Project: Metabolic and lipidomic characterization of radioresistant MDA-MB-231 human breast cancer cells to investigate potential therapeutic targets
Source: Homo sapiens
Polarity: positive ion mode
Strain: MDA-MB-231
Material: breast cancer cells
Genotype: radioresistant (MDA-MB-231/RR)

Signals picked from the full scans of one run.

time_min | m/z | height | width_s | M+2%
0.47 | 616.0 | 1.9e4 | 10 | -
0.48 | 615.8 | 2.3e4 | 9 | -
0.48 | 605.1 | 2.1e4 | 1 | -
0.48 | 895.5 | 3.8e4 | 3 | -
0.48 | 759.3 | 3.3e4 | 3 | -
0.48 | 611.6 | 3.1e4 | 4 | -
0.48 | 1036.0 | 2.8e4 | 4 | -
0.48 | 797.6 | 2.7e4 | 12 | -
0.48 | 640.2 | 2.2e4 | 7 | -
0.48 | 733.1 | 1.9e4 | 1 | -
0.48 | 817.8 | 3.2e4 | 6 | -
0.48 | 985.0 | 2.6e4 | 6 | -
0.48 | 834.0 | 2.5e4 | 7 | -
0.48 | 564.3 | 2.5e4 | 11 | -
0.48 | 784.3 | 2.5e4 | 6 | -
0.48 | 828.2 | 2.2e4 | 4 | -
0.48 | 783.3 | 2.6e4 | 12 | -
0.48 | 1008.7 | 2.6e4 | 2 | -
0.48 | 897.1 | 2.6e4 | 10 | -
0.48 | 703.0 | 2.2e4 | 2 | -
0.48 | 825.2 | 1.9e4 | 3 | -
0.48 | 836.3 | 1.9e4 | 8 | -
0.49 | 798.4 | 3.5e4 | 14 | -
0.49 | 775.1 | 2.5e4 | 6 | -
0.49 | 688.0 | 2.5e4 | 11 | -
0.49 | 776.3 | 2.4e4 | 7 | -
0.49 | 843.4 | 2.2e4 | 1 | -
0.49 | 827.6 | 2.0e4 | 11 | -
0.49 | 522.4 | 2.0e4 | 6 | -
0.49 | 764.1 | 2.0e4 | 1 | -
0.49 | 630.8 | 2.0e4 | 8 | -
0.49 | 763.2 | 1.9e4 | 6 | -
0.49 | 1033.3 | 2.2e4 | 5 | -
0.49 | 851.2 | 2.1e4 | 2 | -
0.49 | 583.0 | 1.9e4 | 8 | -
0.49 | 624.7 | 3.1e4 | 6 | -
0.49 | 626.3 | 2.1e4 | 1 | -
0.49 | 809.4 | 1.9e4 | 3 | -
0.49 | 564.6 | 1.8e4 | 6 | -
0.49 | 610.2 | 3.6e4 | 3 | -
